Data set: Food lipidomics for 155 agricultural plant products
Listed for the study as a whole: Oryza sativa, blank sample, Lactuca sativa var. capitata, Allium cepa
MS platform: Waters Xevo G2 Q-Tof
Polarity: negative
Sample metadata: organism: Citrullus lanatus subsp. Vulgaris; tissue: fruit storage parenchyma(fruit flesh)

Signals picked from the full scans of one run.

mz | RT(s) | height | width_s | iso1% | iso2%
173.119 | 357 | 1.9e2 | 1 | - | -
1027.744 | 358 | 5.2e2 | 5 | - | -
485.286 | 358 | 3.4e2 | 1 | - | -
801.616 | 358 | 2.8e2 | 3 | - | -
148.048 | 358 | 2.4e2 | 2 | - | -
902.666 | 358 | 1.9e2 | 3 | - | -
255.823 | 358 | 3.4e2 | 4 | - | -
124.049 | 358 | 2.1e2 | 3 | - | -
858.616 | 358 | 1.8e2 | 2 | - | -
123.055 | 358 | 2.5e2 | 3 | - | -
221.845 | 358 | 3.6e2 | 3 | - | -
846.644 | 358 | 3.2e2 | 2 | - | -
110.031 | 359 | 5.2e2 | 2 | - | -
798.621 | 359 | 1.9e2 | 2 | - | -
876.653 | 359 | 2.5e2 | 3 | - | -
257.818 | 359 | 2.4e2 | 2 | - | -
671.460 | 359 | 3.5e2 | 2 | - | -
144.882 | 360 | 4.3e2 | 1 | - | -
133.042 | 360 | 2.2e2 | 1 | - | -
300.201 | 360 | 2.1e2 | 2 | - | -
139.008 | 360 | 1.6e2 | 3 | - | -
872.662 | 360 | 3.6e2 | 2 | - | -
1028.752 | 360 | 4.0e2 | 3 | - | -
835.614 | 360 | 3.8e2 | 2 | - | -
124.053 | 360 | 2.4e2 | 2 | - | -
801.628 | 360 | 2.3e2 | 3 | - | -
847.656 | 360 | 4.6e2 | 2 | - | -
924.603 | 360 | 3.4e2 | 2 | - | -
320.714 | 360 | 2.6e2 | 3 | - | -
669.447 | 361 | 4.3e2 | 3 | - | -
299.200 | 361 | 3.4e2 | 5 | - | -
257.824 | 361 | 2.4e2 | 2 | - | -
839.639 | 361 | 2.4e2 | 4 | - | -
837.626 | 361 | 2.3e2 | 2 | - | -
863.635 | 361 | 3.4e2 | 3 | - | -
122.033 | 361 | 2.8e2 | 3 | - | -
146.965 | 361 | 2.6e2 | 3 | - | -
897.633 | 361 | 2.4e2 | 2 | - | -
180.856 | 361 | 1.7e2 | 3 | - | -
130.040 | 361 | 1.6e2 | 4 | - | -
